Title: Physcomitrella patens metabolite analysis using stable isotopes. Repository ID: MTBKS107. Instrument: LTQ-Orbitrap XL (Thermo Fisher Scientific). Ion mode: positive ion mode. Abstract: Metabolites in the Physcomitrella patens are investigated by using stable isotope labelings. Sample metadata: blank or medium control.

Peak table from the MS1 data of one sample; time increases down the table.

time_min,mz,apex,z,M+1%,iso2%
0.72,248.931,4.6e3,-,-,-
0.72,376.233,3.8e3,-,-,-
0.72,398.194,3.5e3,-,-,-
0.72,198.026,3.5e3,-,-,-
0.72,220.936,3.4e3,-,-,-
0.72,320.207,3.3e3,-,-,-
0.76,438.218,8.0e3,-,-,-
0.76,172.991,5.1e3,-,-,-
0.76,279.909,4.5e3,-,-,-
0.76,186.965,4.4e3,-,-,-
0.76,350.217,3.8e3,-,-,-
0.76,160.960,3.7e3,-,-,-
0.76,318.191,3.4e3,-,-,-
0.80,110.522,7.8e3,-,-,-
0.80,159.006,7.4e3,-,-,-
0.80,332.976,5.7e3,-,-,-
0.84,332.207,4.6e3,-,-,-
0.84,432.969,4.6e3,-,-,-
0.84,183.963,4.0e3,-,-,-
0.84,473.996,3.7e3,-,-,-
0.88,312.113,8.6e3,-,-,-
0.88,305.894,4.7e3,-,-,-
0.88,364.233,4.3e3,-,-,-
0.88,146.973,4.2e3,-,-,-
0.88,141.952,4.2e3,-,-,-
0.88,346.222,4.0e3,-,-,-
0.88,216.978,3.7e3,-,-,-
0.88,420.259,3.4e3,-,-,-
0.92,186.960,1.2e4,-,-,-
0.92,183.102,4.1e3,-,-,-
0.96,301.888,5.4e3,-,-,-
0.96,186.962,4.0e3,-,-,-
0.96,392.373,3.4e3,-,-,-
1.00,262.172,1.2e4,-,-,-
1.00,198.775,7.8e3,-,-,-
1.00,186.961,7.6e3,-,-,-
1.00,201.993,5.2e3,-,-,-
1.00,352.233,5.2e3,-,-,-
1.00,305.895,3.4e3,-,-,-
1.04,174.128,9.9e3,-,-,-
